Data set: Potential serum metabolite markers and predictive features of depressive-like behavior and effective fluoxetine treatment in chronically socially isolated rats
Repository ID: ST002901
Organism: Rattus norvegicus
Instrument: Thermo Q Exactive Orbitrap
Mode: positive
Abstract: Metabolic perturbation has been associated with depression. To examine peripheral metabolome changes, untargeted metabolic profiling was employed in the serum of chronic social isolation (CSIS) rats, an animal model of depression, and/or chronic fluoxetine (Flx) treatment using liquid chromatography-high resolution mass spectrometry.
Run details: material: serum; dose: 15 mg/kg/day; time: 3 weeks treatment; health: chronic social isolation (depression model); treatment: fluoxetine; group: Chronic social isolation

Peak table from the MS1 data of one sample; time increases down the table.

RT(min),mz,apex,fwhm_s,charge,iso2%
9.53,102.0911,4.4e5,23,-,-
9.53,79.0289,4.0e5,317,-,-
9.53,142.0859,2.8e5,23,-,-
9.53,328.1377,2.3e5,29,-,-
9.53,158.0999,1.9e5,23,-,-
9.53,117.1019,8.9e4,19,-,-
9.58,119.0831,1.6e6,10,-,-
9.58,600.3275,4.1e5,16,-,-
9.58,149.0998,4.0e5,10,-,-
9.58,172.9559,3.3e5,19,-,-
9.58,85.0283,3.1e5,13,-,-
9.58,290.1225,1.5e5,29,-,-
9.58,148.0599,1.5e5,10,-,-
9.58,70.0650,1.3e5,32,-,-
9.58,133.0606,1.2e5,23,-,-
9.58,546.2807,7.8e4,26,-,-
9.58,67.0291,6.8e4,29,-,-
9.64,61.0398,1.3e6,23,-,-
9.64,123.0963,1.2e6,10,-,-
9.64,576.3276,1.2e6,19,1,-
9.64,276.1432,1.1e6,19,1,-
9.64,180.0861,9.5e5,19,-,-
9.64,76.0756,8.4e5,10,-,-
9.64,80.0493,7.7e5,13,-,-
9.64,592.3228,7.0e5,16,1,-
9.64,378.1593,6.7e5,19,-,-
9.64,552.3281,6.5e5,16,1,-
9.64,64.0158,6.3e5,65,-,-
9.64,213.9823,4.2e5,13,-,-
9.64,105.0421,4.2e5,71,-,-
9.64,758.5663,3.5e5,29,1,-
9.64,159.0912,3.3e5,23,-,-
9.64,145.0491,3.3e5,19,-,-
9.64,359.1027,2.8e5,13,-,-
9.64,245.1488,2.3e5,29,-,-
9.64,203.0521,2.3e5,16,-,-
9.64,810.5970,2.2e5,29,-,-
9.64,786.5978,2.2e5,26,1,-
9.64,357.1059,2.1e5,19,-,-
9.64,127.0386,1.7e5,19,-,-
9.64,142.0645,1.4e5,26,-,-
9.64,616.3210,1.4e5,23,-,-
9.64,310.1271,1.3e5,16,-,-
9.64,760.5766,1.2e5,26,-,-
9.64,97.0282,1.2e5,23,-,-
9.64,160.0962,1.2e5,19,-,-
9.64,783.5674,9.0e4,29,-,-
9.69,158.1078,1.5e6,10,-,-
9.69,119.0158,1.4e6,10,-,-
9.69,136.0424,1.4e6,10,-,-
9.69,158.1280,1.1e6,13,-,-
9.69,126.0659,1.0e6,19,-,-
9.69,167.0810,5.2e5,13,-,-
9.69,114.0912,2.9e5,16,-,-
9.69,590.3074,2.4e5,16,-,-
9.69,66.0338,1.7e5,88,-,-
9.69,516.1150,1.4e5,23,-,-
9.69,190.1068,1.2e5,23,-,-
9.69,367.1484,9.3e4,36,-,-
9.69,297.1433,8.0e4,26,-,-
9.69,129.1042,5.9e4,29,-,-
9.74,413.1363,9.7e5,16,1,-
9.74,98.0956,5.7e5,13,-,-
9.74,150.1122,4.8e5,19,-,-
9.74,112.1118,2.5e5,13,-,-
9.80,143.0811,7.3e5,13,-,-
9.80,120.0653,1.4e5,32,-,-
9.80,122.0266,9.5e4,36,-,-
9.85,245.1600,4.2e5,13,-,-
9.91,876.0675,4.0e5,16,-,-
9.91,606.0584,2.5e5,16,-,-
9.91,144.1178,2.5e5,16,-,-
9.91,819.0695,2.1e5,16,-,-
9.91,90.0605,1.4e5,16,-,-
9.96,552.0585,9.7e5,19,-,-
9.96,553.0571,7.7e5,19,-,-
9.96,551.0604,7.6e5,16,-,-
9.96,555.0537,5.0e5,16,1,-
9.96,872.0740,4.3e5,16,-,-
9.96,873.0720,3.9e5,16,1,69
9.96,550.0603,2.9e5,19,-,-
9.96,71.0370,2.5e5,20,-,-
9.96,301.2111,2.3e5,10,-,-
9.96,821.0667,2.2e5,16,-,-
9.96,871.0743,2.1e5,16,-,-
9.96,79.2281,2.0e5,19,-,-
9.96,395.0464,1.9e5,19,-,-
9.96,79.4500,1.5e5,19,-,-
9.96,289.0400,1.3e5,16,-,-
9.96,823.0619,1.3e5,19,-,-
9.96,232.0429,1.2e5,19,-,-
9.96,503.0472,1.2e5,16,-,-
9.96,83.0677,8.5e4,42,-,-
10.02,340.0462,1.5e6,19,-,-
10.02,712.0657,1.3e6,19,-,-
10.02,84.0806,1.1e6,71,-,-
10.02,336.0519,1.0e6,19,-,-
10.02,118.0700,7.8e5,19,-,-
10.02,191.1045,7.1e5,13,-,-
10.02,446.0520,6.9e5,16,-,-
